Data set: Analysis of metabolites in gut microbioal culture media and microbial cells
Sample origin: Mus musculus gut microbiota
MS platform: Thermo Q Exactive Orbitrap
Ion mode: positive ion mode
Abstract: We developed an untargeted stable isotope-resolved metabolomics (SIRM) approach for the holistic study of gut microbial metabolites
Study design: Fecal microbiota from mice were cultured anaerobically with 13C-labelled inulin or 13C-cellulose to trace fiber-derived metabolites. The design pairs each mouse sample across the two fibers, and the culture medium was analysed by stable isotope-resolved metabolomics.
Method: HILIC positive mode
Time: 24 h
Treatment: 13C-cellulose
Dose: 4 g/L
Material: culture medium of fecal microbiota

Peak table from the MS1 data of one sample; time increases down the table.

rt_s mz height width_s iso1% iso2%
61 88.076 2.4e6 3 - -
61 141.066 1.3e6 3 - -
61 138.091 9.6e5 3 - -
61 131.118 6.7e5 5 - -
61 105.093 6.0e5 6 - -
61 156.077 5.3e5 6 - -
61 123.055 5.2e5 6 - -
62 210.196 5.0e6 5 - -
62 159.149 4.4e6 5 6 -
62 173.201 2.9e6 4 - -
62 125.107 2.9e6 5 - -
62 118.123 2.5e6 5 6 -
62 144.138 2.2e6 5 - -
62 98.097 1.2e6 4 - -
62 147.113 1.2e6 5 - -
62 183.149 1.1e6 5 - -
62 73.077 1.0e6 4 - -
62 158.117 1.0e6 9 5 -
62 130.086 9.4e5 9 - -
62 86.097 9.1e5 10 - -
62 87.092 7.9e5 5 - -
62 140.107 7.9e5 5 - -
62 112.076 7.3e5 5 - -
62 160.133 7.1e5 4 - -
62 96.081 6.8e5 4 - -
62 84.081 6.2e5 13 - -
62 142.122 5.5e5 5 - -
62 134.117 5.4e5 4 - -
62 86.061 5.1e5 7 - -
62 127.123 5.1e5 5 - -
63 117.139 9.7e5 14 - -
65 146.165 4.8e6 6 7 5
65 89.108 4.2e6 11 4 -
65 138.091 1.8e6 18 - -
65 194.084 1.3e6 47 10 -
66 604.383 1.4e6 9 36 9
68 632.414 5.4e5 9 38 -
69 145.170 3.3e6 7 - -
69 102.128 3.2e6 6 - -
69 111.092 2.4e6 7 - -
69 141.113 1.9e6 4 6 -
69 116.107 1.4e6 9 - -
69 158.165 1.3e6 13 8 -
69 155.129 7.4e5 6 - -
71 128.953 3.7e6 10 - -
71 167.154 3.3e6 9 - -
71 144.927 9.8e5 7 - -
71 234.917 5.3e5 9 - -
76 144.982 9.1e5 46 - -
82 72.082 4.5e6 20 - -
82 89.108 2.4e6 11 - -
82 111.092 7.0e5 20 - -
90 171.113 1.3e6 45 - -
90 284.196 6.2e5 48 - -
97 72.082 3.9e6 9 - -
100 104.071 5.4e5 38 6 -
101 89.108 2.5e6 25 - -
101 138.091 1.8e6 26 9 -
101 122.097 9.2e5 43 - -
101 118.123 7.1e5 30 - -
102 234.077 6.9e5 33 - -
102 239.139 6.0e5 46 15 -
104 114.092 9.2e5 27 - -
105 135.102 7.4e5 30 7 -
110 604.529 5.6e5 6 35 -
112 576.498 2.2e6 10 34 -
114 574.482 1.0e6 10 32 -
114 557.456 5.1e5 10 - -
115 576.465 2.4e6 11 25 -
115 578.514 1.7e6 10 34 -
115 590.480 1.0e6 11 - -
115 604.460 9.7e5 10 - -
115 661.544 6.4e5 9 64 -
115 568.493 5.1e5 7 - -
117 585.269 3.7e6 10 41 -
117 655.524 2.6e6 11 47 28
117 461.362 2.4e6 11 - -
117 344.315 2.1e6 11 22 -
117 460.354 1.9e6 11 - -
117 641.509 1.8e6 11 - -
117 362.376 1.6e6 10 - -
117 555.367 1.2e6 10 43 -
117 299.139 9.1e5 9 - -
117 540.426 8.1e5 9 - -
117 197.081 5.6e5 10 - -
118 360.360 2.8e6 10 - -
118 459.346 2.5e6 13 - -
118 584.262 1.9e6 10 - -
118 591.563 1.7e6 10 - -
118 301.323 1.7e6 11 - -
118 333.341 1.7e6 9 - -
118 466.175 1.5e6 10 - -
118 447.346 1.2e6 20 - -
118 253.252 1.2e6 10 - -
118 359.357 1.0e6 9 - -
118 339.289 9.3e5 13 - -
118 358.344 8.9e5 9 - -
118 329.327 6.7e5 14 - -
118 270.309 6.4e5 6 - -
118 329.310 6.3e5 9 - -
118 265.253 6.3e5 7 - -
118 348.253 5.9e5 9 - -
118 568.457 5.8e5 7 - -
118 167.034 5.6e5 7 - -
118 605.543 5.5e5 7 - -
118 318.300 5.4e5 6 - -
118 554.477 5.2e5 10 - -
118 667.565 5.0e5 9 - -
118 475.341 4.9e5 7 - -
120 334.344 4.5e6 10 - -
120 283.263 3.0e6 11 - -
120 313.274 2.8e6 23 20 24
120 331.325 2.4e6 10 - -
120 263.237 2.0e6 14 - -
120 798.547 1.7e6 10 39 -
120 285.242 1.6e6 16 - -
120 484.415 1.4e6 9 - -
120 590.560 1.3e6 9 - -
120 332.337 1.2e6 23 - -
120 812.562 1.0e6 10 46 -
120 225.221 8.3e5 7 - -
120 293.174 8.2e5 9 - -
120 663.551 6.5e5 10 - -
120 437.467 6.4e5 9 - -
120 330.322 6.1e5 9 - -
120 375.324 5.9e5 6 - -
120 321.242 5.2e5 9 - -
120 361.236 5.1e5 7 - -
120 441.229 5.1e5 6 - -
120 312.292 4.8e5 11 - -
120 451.164 4.8e5 7 - -
121 149.023 2.9e6 20 - -
121 263.286 2.2e6 11 - -
121 330.313 1.8e6 10 - -
121 271.285 1.6e6 10 - -
121 349.336 1.4e6 10 - -
121 334.237 1.4e6 10 - -
121 255.232 1.3e6 10 - -
121 406.329 1.1e6 13 - -
121 521.118 8.8e5 10 - -
121 211.209 8.6e5 6 - -
121 330.264 8.6e5 6 - -
121 286.238 8.4e5 6 - -
121 436.377 6.5e5 7 - -
121 278.278 6.1e5 7 - -
121 343.325 5.8e5 7 - -
121 407.342 5.2e5 7 - -
121 346.317 5.2e5 13 - -
122 350.339 5.5e6 10 - -
122 313.295 3.9e6 13 - -
122 373.308 3.0e6 11 - -
122 378.371 2.7e6 11 - -
122 380.386 2.1e6 14 - -
122 347.320 2.0e6 13 - -
122 293.269 1.9e6 13 - -
122 277.216 1.7e6 16 - -
122 300.283 1.6e6 11 - -
122 331.306 1.4e6 10 - -
122 197.166 1.4e6 13 - -
122 355.297 1.3e6 10 - -
122 343.243 1.2e6 13 - -
122 239.232 1.1e6 10 - -
122 196.190 1.1e6 11 - -
122 377.367 1.1e6 9 - -
122 282.273 9.8e5 17 - -
122 309.264 9.7e5 13 - -
122 345.304 9.2e5 7 - -
122 193.199 9.1e5 10 - -
122 357.303 7.6e5 14 - -
122 416.227 7.3e5 9 - -
122 463.130 6.5e5 7 - -
122 166.094 5.6e5 10 - -
122 522.118 5.0e5 7 - -
124 389.268 5.6e6 13 29 -
124 327.191 5.2e6 10 20 -
124 325.250 4.8e6 16 - -
124 280.294 3.6e6 11 - -
124 328.278 3.6e6 14 - -
124 326.263 3.2e6 19 - -
124 301.268 3.1e6 9 - -
124 320.301 3.0e6 7 - -
124 297.300 2.7e6 9 - -
124 371.101 2.6e6 11 - -
124 408.345 2.3e6 14 - -
124 279.281 2.2e6 17 - -
124 346.308 2.0e6 11 - -
124 538.144 2.0e6 7 - -
124 143.135 2.0e6 17 - -
124 209.194 2.0e6 13 - -
124 194.175 1.8e6 14 - -
124 307.240 1.7e6 16 - -
124 282.050 1.4e6 11 - -
124 314.262 1.4e6 17 - -
124 124.085 1.3e6 16 - -
124 374.339 1.3e6 10 - -
124 384.212 1.3e6 10 - -
124 376.355 1.3e6 11 - -
124 554.175 1.0e6 7 - -
124 116.125 9.4e5 11 - -
124 387.288 8.9e5 6 - -
